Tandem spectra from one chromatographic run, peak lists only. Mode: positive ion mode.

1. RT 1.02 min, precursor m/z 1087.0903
924.0044 76, 923.0132 167, 922.0089 1000, 868.4114 46, 166.0881 150, 120.0841 85

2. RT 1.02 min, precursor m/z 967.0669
948.0873 106, 927.4395 124, 924.0001 156, 923.0120 312, 922.2224 94, 922.0097 1000, 921.7818 135, 920.5812 103, 904.5540 96, 800.1295 103, 725.1107 108, 702.1340 112, 679.6672 117, 669.0387 99, 666.0859 145, 635.0079 92, 634.1216 140, 627.0085 117, 606.5512 106, 598.1793 96, 554.0251 135, 552.9495 108, 547.1964 94, 539.9019 172, 461.0935 154, 443.8761 101, 376.1052 101, 309.1736 96, 303.1807 119, 265.1462 96, 226.0237 115, 210.0502 142, 206.0763 96, 204.0410 135, 203.1561 138, 166.0976 110

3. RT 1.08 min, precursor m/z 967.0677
931.8760 94, 926.9370 80, 926.5679 59, 924.0602 86, 923.5872 69, 923.0168 271, 922.0054 1000, 921.9333 169, 921.5102 116, 921.1422 63, 913.1656 76, 867.7496 63, 849.5992 131, 839.6971 92, 811.8111 118, 808.0152 61, 804.2000 84, 778.6000 65, 744.9698 63, 731.8332 65, 721.0215 88, 692.8994 75, 692.0258 67, 668.2059 104, 628.9662 120, 627.9595 53, 621.8029 104, 596.9062 86, 591.9676 116, 529.2164 61, 490.0784 78, 357.1483 135, 355.2612 141, 306.0568 53, 290.0794 112, 174.0476 71

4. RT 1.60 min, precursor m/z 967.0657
926.9130 82, 926.8585 86, 925.0258 88, 924.0304 88, 923.5391 80, 923.0106 259, 922.5063 62, 922.1023 62, 922.0082 1000, 921.6613 62, 921.5889 80, 921.5225 105, 907.1867 86, 877.4680 94, 873.2628 80, 846.3752 76, 820.0275 129, 814.9464 68, 803.6703 70, 790.1354 80, 778.6723 62, 765.5759 90, 747.7614 62, 732.3066 86, 723.9711 88, 699.8815 70, 682.2922 82, 679.9317 80, 544.9204 92, 496.3118 68, 488.7988 66, 443.8887 70, 441.1707 94, 358.9576 103, 175.1324 138, 130.0702 140

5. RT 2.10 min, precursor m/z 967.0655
927.1252 88, 923.1770 113, 923.0202 464, 922.3376 76, 922.1223 180, 922.0113 1000, 921.4444 79, 911.6170 76, 910.0392 90, 901.5737 90, 897.9841 72, 874.0152 92, 871.1497 97, 847.9087 76, 831.9508 74, 801.2267 115, 775.8849 109, 775.1598 85, 765.9283 74, 754.5172 109, 748.8002 72, 673.8810 113, 653.9825 74, 642.7912 79, 636.7526 83, 635.8651 92, 619.3124 122, 615.7805 81, 615.4845 97, 605.7734 83, 594.8394 76, 590.1218 125, 569.8344 69, 432.1654 102, 354.2992 85, 242.9822 111

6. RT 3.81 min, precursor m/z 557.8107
540.3392 223, 534.1759 233, 511.1547 230, 486.2829 349, 443.1812 258, 441.2792 233, 427.7096 251, 427.2637 239, 409.7358 226, 375.2037 283, 359.1873 239, 356.1535 220, 328.1855 245, 316.2201 311, 316.1711 336, 314.1674 299, 300.1632 255, 245.1332 459, 230.1565 230, 229.1564 642, 228.1325 311, 225.1430 245, 218.1401 302, 217.1368 1000, 213.1613 324, 213.0851 230, 211.1445 393, 203.1023 305, 200.1359 330, 199.1761 305, 199.1136 374, 190.0499 223, 187.1135 220, 172.1224 233, 156.0780 223, 87.0614 274

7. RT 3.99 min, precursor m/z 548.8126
546.2531 108, 521.2986 97, 494.2623 140, 470.2662 99, 465.6765 128, 433.1907 104, 433.1398 99, 409.0120 105, 383.2321 113, 382.2329 102, 378.8203 112, 362.2114 104, 336.1914 105, 312.2010 102, 301.8186 110, 297.2088 123, 290.1709 100, 286.1769 140, 263.2046 113, 263.1380 1000, 256.7592 112, 235.1177 120, 229.1533 104, 227.1339 107, 213.1703 104, 202.0810 105, 188.1039 96, 187.1074 96, 183.1517 97, 167.0276 104, 159.0898 120, 140.0785 102, 130.0883 112, 122.0525 128, 116.0733 112, 102.0562 112

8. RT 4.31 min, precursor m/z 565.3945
565.3938 1000, 563.3828 358, 541.3210 165, 516.7880 144, 472.2325 127, 470.2820 132, 456.1980 139, 438.2363 129, 429.3269 148, 401.1545 122, 394.6990 160, 383.1682 136, 361.1642 127, 264.1407 148, 256.1862 122, 245.1311 146, 232.1311 151, 223.1016 132, 215.1396 132, 211.1494 167, 191.1202 122, 187.1455 183, 182.0872 151, 178.0379 132, 173.0970 155, 160.1024 129, 148.0705 172, 143.1297 151, 142.9467 125, 136.0752 125, 129.1018 122, 120.0906 162, 116.0754 144, 110.0732 122, 96.1035 132, 67.8953 141

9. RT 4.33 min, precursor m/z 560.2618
560.2618 1000, 558.2438 218, 538.2590 151, 494.7410 134, 470.2777 151, 458.2722 134, 447.2876 137, 443.1436 146, 434.2463 132, 394.3199 153, 388.1744 155, 368.1906 151, 364.1927 139, 361.1529 146, 344.9182 132, 342.1953 162, 316.1683 137, 311.2007 132, 309.1562 139, 301.1559 197, 301.1111 151, 286.2093 204, 250.1359 137, 227.0829 155, 199.1809 164, 194.9035 204, 184.1176 153, 183.1237 162, 182.0842 148, 156.0842 130, 140.0738 144, 133.1096 130, 132.0819 137, 120.0834 220, 110.0773 134, 87.0429 139

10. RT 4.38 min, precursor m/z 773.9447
773.9421 100, 692.6481 117, 674.1075 136, 655.8184 95, 644.8284 107, 631.2364 107, 595.1105 95, 572.2755 109, 560.2686 117, 526.7954 117, 516.2966 310, 515.2705 122, 499.9230 97, 499.2919 119, 498.2886 260, 496.2837 93, 483.2943 100, 482.2829 212, 481.2815 522, 480.3290 110, 480.2791 1000, 469.3468 103, 463.2711 162, 462.3305 93, 462.2667 404, 445.0955 95, 396.2286 109, 385.2269 107, 337.2513 166, 309.2574 116, 301.6941 107, 261.1381 95, 227.1727 112, 204.1461 107, 189.8280 110, 126.0216 97

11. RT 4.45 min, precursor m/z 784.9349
722.8531 108, 720.3061 102, 540.2952 120, 540.2668 139, 539.2800 266, 538.2789 721, 533.3146 211, 524.2571 102, 516.2932 275, 499.2834 101, 498.2888 309, 492.2016 125, 482.2764 110, 481.2791 368, 480.3633 114, 480.2787 1000, 470.2428 110, 462.2638 393, 460.2570 104, 450.2856 108, 434.2916 140, 429.1988 127, 400.9631 142, 399.1898 101, 363.2257 101, 360.2277 123, 358.2760 110, 331.0753 114, 321.1928 116, 314.1496 116, 271.0502 161, 264.1469 116, 253.1566 118, 224.1150 108, 185.1357 108, 155.1184 121

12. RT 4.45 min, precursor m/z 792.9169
775.8232 113, 736.3785 121, 710.8834 139, 693.2916 117, 685.8479 108, 652.8995 123, 572.2468 128, 562.0829 106, 539.2776 258, 538.2795 876, 533.2617 173, 521.2846 115, 500.2918 106, 499.2919 147, 498.2918 238, 482.2756 279, 481.2778 247, 481.1508 167, 480.2791 1000, 463.2755 221, 462.2655 227, 417.3311 106, 413.2073 104, 355.1899 121, 281.1169 141, 279.1274 113, 278.0988 119, 256.7622 106, 256.1383 141, 229.1423 130, 221.1136 165, 211.1145 143, 159.1198 134, 132.1024 145, 126.0247 188, 75.0100 145

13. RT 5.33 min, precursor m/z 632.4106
632.4134 1000, 623.4045 180, 622.3924 116, 614.4042 145, 605.4068 110, 481.2684 125, 468.2457 108, 465.2428 116, 463.2469 167, 449.1978 121, 447.2394 154, 446.2577 145, 443.2310 110, 431.2675 176, 427.7585 123, 415.2625 108, 401.2217 110, 391.3292 134, 391.2806 248, 387.2425 112, 381.3001 130, 373.2754 112, 355.2594 286, 354.2463 132, 335.2149 123, 226.0863 119, 223.1474 112, 221.1192 108, 221.0781 121, 220.8270 158, 217.1617 125, 213.2513 110, 187.1425 125, 186.1269 121, 181.0822 136, 118.0949 125

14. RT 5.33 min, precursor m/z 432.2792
432.2763 1000, 430.2619 186, 373.2730 186, 371.2556 270, 355.2630 569, 354.9800 211, 352.2364 219, 343.2622 219, 337.2780 190, 337.2415 270, 319.2825 190, 306.1365 198, 301.1521 308, 300.1319 207, 295.1695 249, 277.2011 207, 263.1817 198, 251.1742 219, 245.1464 270, 231.0599 224, 229.1904 270, 227.1361 232, 215.1773 266, 214.9820 202, 205.1184 202, 201.1574 283, 198.0993 190, 195.1420 186, 193.1230 253, 191.0678 261, 189.1499 245, 175.1138 198, 175.0007 274, 159.1248 215, 137.0972 186, 107.0947 249

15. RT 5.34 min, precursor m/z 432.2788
432.2765 1000, 429.2647 276, 414.2950 276, 413.2962 303, 398.1736 281, 355.2573 243, 352.1693 346, 341.1589 276, 320.2423 314, 296.1266 243, 295.0910 254, 274.8531 254, 255.1784 249, 233.1981 243, 227.1756 259, 214.9879 238, 209.1349 314, 199.0574 249, 189.0591 314, 188.1637 314, 165.0974 308, 161.1342 357, 159.1212 870, 157.0878 292, 150.9725 276, 148.1212 346, 144.0943 389, 135.1191 427, 132.0453 286, 131.0786 243, 121.1056 335, 119.0928 270, 103.1292 416, 95.0967 308, 94.0240 286, 89.0627 297

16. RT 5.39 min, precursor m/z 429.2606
429.2570 1000, 414.8253 101, 382.4035 99, 366.9633 92, 357.2627 125, 355.2666 145, 325.1774 128, 298.2170 114, 296.0207 107, 286.1990 94, 261.0835 114, 261.0450 96, 253.1124 99, 236.1489 96, 227.1757 101, 216.1261 114, 211.1521 112, 198.0463 98, 187.1154 96, 172.9583 110, 160.1244 105, 159.1399 98, 159.1180 179, 155.0838 96, 152.9450 101, 149.1026 141, 138.1045 92, 135.1215 121, 135.0822 116, 126.0640 94, 123.1264 103, 121.1056 94, 119.0885 110, 111.0513 101, 102.0883 110, 52.9646 127

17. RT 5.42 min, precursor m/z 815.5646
736.1583 112, 575.2711 103, 446.1492 131, 430.2749 114, 429.2596 93, 409.2816 120, 408.2780 464, 407.2766 880, 395.3036 101, 391.2784 142, 390.2698 238, 389.2671 1000, 373.2689 197, 372.2578 281, 371.3003 93, 371.2574 708, 367.2759 107, 355.2639 210, 354.2496 230, 353.2469 677, 352.2555 91, 343.2623 336, 337.2441 95, 336.2362 125, 335.2408 246, 323.2306 91, 317.3041 104, 307.2963 98, 284.2052 106, 261.1628 98, 250.1297 93, 245.1302 99, 232.2735 91, 171.1152 106, 159.0899 131, 149.1586 90

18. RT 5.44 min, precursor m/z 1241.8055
1178.4028 64, 1067.2070 79, 1044.4260 68, 976.9798 60, 936.4997 64, 934.3900 56, 880.4971 75, 839.5393 80, 838.5901 82, 838.3729 56, 837.5350 176, 836.5388 343, 835.5347 361, 829.3035 79, 814.8725 63, 802.4084 58, 740.1813 72, 602.0897 79, 570.3419 62, 447.2632 146, 445.1837 84, 431.2768 115, 430.2633 529, 429.3514 87, 429.2608 1000, 428.3347 75, 427.2986 75, 404.1060 72, 359.9751 64, 344.1506 68, 331.1623 86, 326.1999 59, 299.7156 64, 275.3148 92, 218.1150 118, 186.0728 78

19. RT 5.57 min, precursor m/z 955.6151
876.6733 114, 860.6789 114, 857.6470 161, 839.6276 184, 549.3539 172, 548.3544 457, 547.3217 293, 541.4013 146, 529.3145 238, 513.3167 186, 512.3071 660, 511.3074 1000, 505.3111 131, 496.2809 116, 495.2894 112, 494.3084 253, 493.2970 606, 475.2883 198, 432.3428 188, 431.3508 395, 425.2343 112, 414.3416 308, 413.3372 618, 395.3288 546, 391.2803 114, 378.3158 119, 377.3203 124, 373.2705 474, 355.2593 211, 309.2506 141, 285.2180 178, 237.0877 111, 227.8144 129, 141.1313 181, 140.0714 444, 132.1035 178

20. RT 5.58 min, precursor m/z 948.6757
898.4247 42, 747.9680 44, 542.3960 95, 541.3890 288, 540.3880 1000, 540.3398 156, 535.3022 40, 486.2956 69, 442.4283 41, 424.3811 55, 423.3578 63, 393.2983 40, 373.2720 113, 372.1681 46, 355.2704 78, 296.1953 41, 265.1819 40, 207.1850 41, 207.1106 43, 163.0682 47, 133.1111 69, 133.0661 43, 132.1054 527, 86.1034 64, 63.0157 49

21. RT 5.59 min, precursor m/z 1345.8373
938.5392 79, 937.5403 73, 841.5710 259, 840.5638 419, 839.5651 1000, 529.2490 60

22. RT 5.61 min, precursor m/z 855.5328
855.5204 180, 653.5757 70, 653.3674 73, 596.1345 68, 523.3203 89, 510.5169 76, 485.2631 82, 481.2210 73, 467.7206 79, 467.2435 70, 465.2005 80, 452.7557 93, 452.2073 68, 449.2509 192, 448.3309 69, 448.2516 271, 448.0910 73, 447.2487 1000, 446.3380 74, 446.1491 70, 432.2834 104, 431.2826 69, 430.1923 65, 373.2816 76, 356.2549 70, 355.2702 125, 350.7982 64, 301.1284 68, 271.2042 75, 251.1493 68, 249.1497 74, 204.1405 84, 156.1625 90, 129.1063 69, 124.9418 99, 111.0471 79

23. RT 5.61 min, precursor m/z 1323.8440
1314.3948 170, 1307.6794 249, 920.5162 172, 917.5459 307, 916.5705 237, 915.5513 845, 915.5141 360, 914.5782 175, 914.4857 532, 913.5002 801, 818.5757 433, 817.5836 412, 783.4910 170, 767.4633 178, 636.4082 336, 617.4064 368, 599.3892 234, 508.2806 526, 508.2154 228, 507.2722 1000, 506.2142 196, 505.2104 430, 493.4420 211, 478.9649 172, 460.3726 178, 455.1796 202, 442.3683 234, 441.3730 287, 423.3538 412, 391.2903 336, 373.2811 316, 325.1059 196, 287.0675 170, 279.1217 178, 177.0421 184, 147.0708 257

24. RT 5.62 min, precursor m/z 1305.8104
1122.8394 129, 1049.6044 125, 1044.0154 108, 901.5217 157, 900.5362 213, 899.5206 810, 898.9166 108, 898.6384 123, 898.5306 833, 898.0555 100, 897.5238 1000, 895.5783 102, 863.5508 110, 861.5464 143, 860.3526 121, 841.5795 245, 840.5598 319, 839.7069 131, 839.5623 605, 758.6836 117, 732.3822 100, 708.1943 106, 584.2596 129, 575.2281 119, 491.3248 112, 491.2353 151, 490.2354 266, 489.2343 423, 477.1656 121, 467.1877 104, 441.3754 127, 431.2776 106, 421.0473 127, 344.1508 110, 311.2604 108, 225.1192 104

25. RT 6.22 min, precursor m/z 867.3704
864.0182 46, 781.2708 45, 758.3442 49, 715.4070 45, 648.7013 44, 631.3718 61, 560.2894 50, 543.1634 46, 518.7829 61, 490.3076 81, 468.3141 45, 457.9320 53, 455.1697 225, 455.1273 46, 454.2429 44, 454.1702 337, 453.2664 52, 453.1672 1000, 438.1818 43, 437.1976 122, 430.7574 56, 421.7206 45, 415.2049 57, 396.2606 56, 383.8590 59, 358.1861 45, 345.3134 45, 340.0990 52, 330.1648 45, 251.1241 48, 223.1700 58, 203.1042 91, 197.1300 46, 169.0855 53, 165.0950 43, 120.0667 51

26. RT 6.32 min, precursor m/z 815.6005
568.2409 99, 462.3066 106, 424.3493 116, 423.1872 93, 421.2430 106, 420.1584 112, 413.2319 93, 406.3011 159, 403.2895 142, 394.2923 104, 393.2785 112, 389.2894 169, 388.2896 298, 387.2891 846, 385.4300 101, 385.2725 185, 370.3121 98, 370.2782 420, 369.2796 1000, 369.1944 96, 368.2644 91, 357.2816 182, 337.2459 134, 336.2387 126, 333.0605 116, 320.2888 102, 313.7236 96, 310.0446 88, 245.0626 112, 217.9741 121, 189.1276 107, 185.0872 94, 184.0741 135, 183.1183 101, 159.1199 89, 159.0973 98

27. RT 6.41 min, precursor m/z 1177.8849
787.5861 149, 786.5927 475, 785.5891 1000, 769.5870 48, 768.5876 162, 767.5781 220, 394.3022 55, 393.2965 104, 376.2894 103, 375.2883 413, 359.2825 53, 358.2809 273, 357.2784 838

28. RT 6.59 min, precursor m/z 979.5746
921.9990 105, 888.0929 117, 591.3245 114, 566.3148 103, 548.2643 100, 543.3270 139, 542.5007 114, 542.3201 194, 534.3550 114, 504.2992 98, 503.2947 368, 502.2904 1000, 501.4042 103, 501.2798 93, 490.2852 96, 487.5645 100, 485.2851 116, 484.2811 342, 480.2886 212, 479.2967 295, 478.3775 101, 478.2923 626, 460.2758 244, 361.2729 235, 355.1713 114, 351.3232 126, 339.3221 103, 339.2928 132, 337.2701 117, 336.4173 144, 231.1356 109, 217.1736 119, 174.0292 110, 164.0087 109, 59.0871 121, 58.0543 100

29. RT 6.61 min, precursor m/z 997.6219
867.4567 50, 810.9561 60, 590.3120 131, 578.2448 68, 568.4681 49, 568.3667 61, 567.3256 44, 566.3187 139, 558.2935 48, 544.3250 49, 543.2325 70, 542.4359 67, 542.3173 374, 524.2790 91, 523.3337 42, 523.2473 57, 522.3403 106, 521.4346 68, 521.3375 327, 520.3361 1000, 502.3283 137, 502.2948 95, 491.1130 44, 483.2725 59, 481.2339 44, 481.0900 51, 464.2104 50, 455.7351 45, 447.1907 64, 445.1627 47, 363.8209 50, 359.9713 47, 184.1095 78, 184.0768 115, 130.0520 79, 104.1103 376

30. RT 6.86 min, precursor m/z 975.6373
802.4229 44, 591.8511 51, 544.3418 65, 522.3545 47, 519.3239 77, 519.2397 42, 518.3217 232, 499.3382 45, 498.3447 60, 497.4644 58, 497.3405 413, 496.3388 1000, 495.0324 48, 494.9130 46, 479.3281 53, 456.3164 42, 431.2479 46, 385.4335 48, 357.1331 43, 356.1909 42, 184.1118 45, 184.0755 198, 104.1116 151

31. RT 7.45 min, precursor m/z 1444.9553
1382.3459 92, 1176.6023 106, 1147.6469 99, 1007.5740 96, 972.6913 99, 967.6575 118, 965.6453 106, 964.6390 385, 963.6346 311, 962.6245 87, 830.7297 130, 819.1909 92, 749.4257 99, 664.3322 111, 654.2161 106, 572.6848 96, 562.3188 96, 547.3553 154, 546.3656 210, 543.2049 89, 526.3645 113, 525.3725 205, 524.4767 198, 524.3652 270, 516.6795 147, 505.3558 94, 504.3062 104, 483.3293 453, 482.3664 410, 482.3249 1000, 479.2389 94, 457.6553 96, 376.2711 188, 348.2079 116, 341.3155 133, 271.9642 101

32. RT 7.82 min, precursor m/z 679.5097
401.2099 54, 385.2580 47, 380.2374 50, 378.2645 63, 369.1216 43, 366.2907 46, 364.3025 43, 356.1758 44, 353.2552 120, 353.1830 52, 352.2547 120, 351.2505 1000, 351.1684 43, 350.2660 72, 349.1840 42, 345.2355 45, 343.0561 41, 338.2641 48, 320.2068 57, 320.0538 41, 304.2690 50, 277.1750 42, 267.1762 41, 210.1106 46, 194.1154 74, 184.0824 41, 171.0604 45, 155.1060 55, 136.0635 50, 104.1085 40, 76.9330 42

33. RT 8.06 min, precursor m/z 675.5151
671.4986 49, 573.4222 48, 535.8126 47, 525.3137 47, 483.2594 49, 454.9546 51, 445.2046 46, 396.2761 60, 391.2839 65, 379.2721 48, 378.2642 65, 377.2657 613, 377.1970 47, 364.2798 51, 363.2873 52, 362.2718 57, 335.2464 46, 323.2625 101, 323.1732 51, 322.2424 267, 321.2387 1000, 321.2033 83, 320.9080 59, 319.2612 56, 319.2201 142, 311.1796 53, 272.1116 52, 224.0283 58, 211.1493 54, 188.9034 46, 183.0053 51, 175.1297 48, 145.0959 46, 137.0623 46, 101.0666 50, 75.9408 66

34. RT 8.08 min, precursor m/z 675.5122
603.4805 75, 553.2206 80, 543.3483 89, 535.3940 78, 378.2986 97, 377.2623 406, 375.9895 91, 375.0766 81, 355.2799 84, 348.2597 75, 340.9828 84, 323.2401 89, 323.2130 143, 322.2466 201, 321.2790 127, 321.2378 1000, 321.1965 83, 321.0647 88, 320.2242 80, 320.1321 78, 319.1770 78, 316.2212 84, 295.7300 73, 284.8152 102, 267.1178 83, 266.8872 102, 249.1025 81, 229.1333 99, 206.1304 115, 197.2443 105, 184.0855 100, 175.1007 91, 133.9756 100, 132.0750 97, 114.1072 75, 76.0933 115

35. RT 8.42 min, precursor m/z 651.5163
651.5242 70, 648.4632 106, 648.3367 89, 617.3203 66, 607.3316 67, 450.3703 79, 441.2793 67, 370.7697 79, 367.2339 66, 353.2663 208, 341.2546 67, 335.2517 70, 331.1298 75, 324.2462 104, 323.3127 77, 323.2448 115, 323.2155 130, 322.2759 100, 322.2441 69, 321.2396 1000, 321.1703 70, 319.2259 96, 306.7806 67, 300.9904 66, 289.2946 81, 277.0724 69, 254.8675 65, 243.1991 82, 231.0571 84, 217.1268 71, 216.0298 76, 202.9749 67, 198.0939 76, 137.0112 80, 123.0449 80, 109.0329 81

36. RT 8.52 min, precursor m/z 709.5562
381.2867 45, 381.2810 62, 380.2851 183, 379.2808 1000, 378.2962 62, 377.3025 67, 377.2658 56, 355.2619 47, 354.2673 222, 353.2663 697

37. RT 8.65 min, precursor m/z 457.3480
457.3506 1000, 455.3069 88, 453.8490 96, 451.7003 100, 405.2619 95, 373.2851 86, 327.1342 83, 320.9759 79, 313.1458 83, 295.2041 81, 287.1720 135, 275.0446 83, 264.2635 115, 254.1446 91, 251.1273 78, 247.2145 93, 242.0907 91, 237.1123 120, 225.1640 86, 221.1878 76, 221.0843 106, 219.1173 120, 197.0826 110, 195.1701 81, 191.0193 81, 186.0567 78, 174.0529 105, 169.0284 76, 160.9481 79, 160.1245 90, 137.1113 106, 132.1071 79, 124.9485 96, 109.0330 95, 109.0081 105, 99.0229 91

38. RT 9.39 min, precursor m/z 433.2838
433.2809 517, 431.3426 135, 417.2501 140, 416.2516 135, 406.2501 135, 403.2316 162, 391.2363 140, 377.2186 512, 376.2044 183, 375.2097 431, 370.1799 147, 362.2184 133, 362.1945 174, 347.1770 138, 342.1948 162, 335.1728 217, 312.2707 131, 312.1267 135, 257.1794 190, 256.1635 147, 243.1677 135, 231.1515 558, 219.2052 151, 216.1381 1000, 203.1549 156, 201.1057 135, 188.1109 788, 186.1295 144, 185.1437 131, 181.9820 153, 161.0941 144, 156.9980 129, 149.0806 147, 134.1089 142, 113.0056 156, 109.1054 151

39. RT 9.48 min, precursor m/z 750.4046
712.3858 363, 711.4480 148, 711.3826 632, 710.3823 389, 709.8156 150, 709.3827 1000, 665.0751 138, 578.1301 131, 538.4022 255, 521.0624 148, 489.3658 134, 475.0009 134, 449.4341 148, 425.2137 160, 424.3164 131, 413.2614 131, 381.3819 148, 373.2694 141, 350.2769 129, 347.2477 129, 341.3022 134, 333.1874 138, 331.3721 193, 329.1612 172, 315.2993 143, 311.1445 146, 239.1612 146, 206.0934 138, 197.0768 157, 185.8912 134, 185.0736 129, 184.0960 236, 184.0723 172, 156.1351 129, 155.1828 141, 131.0764 138

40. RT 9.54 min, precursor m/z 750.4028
747.5251 117, 734.3571 122, 727.4138 94, 725.4743 120, 712.3848 107, 711.3734 657, 710.4681 96, 710.3801 478, 709.5116 104, 709.3785 1000, 709.2890 126, 654.2869 91, 652.0566 107, 649.4451 93, 573.3173 89, 537.9496 98, 537.3975 124, 533.1057 98, 521.2846 113, 462.3490 111, 452.2449 96, 440.8072 115, 438.2817 122, 437.2918 106, 423.4200 122, 413.2437 91, 387.1448 94, 383.2123 126, 308.2061 98, 297.0955 100, 243.1834 113, 237.1181 91, 235.0931 117, 224.9729 122, 205.1071 139, 133.0866 102

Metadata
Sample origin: Mus musculus
Mass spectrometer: maXis
Extract: ethanol-water (9:1)
Health: healthy
Genotype: specific pathogen free
Method: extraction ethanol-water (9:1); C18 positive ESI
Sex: female
Dataset: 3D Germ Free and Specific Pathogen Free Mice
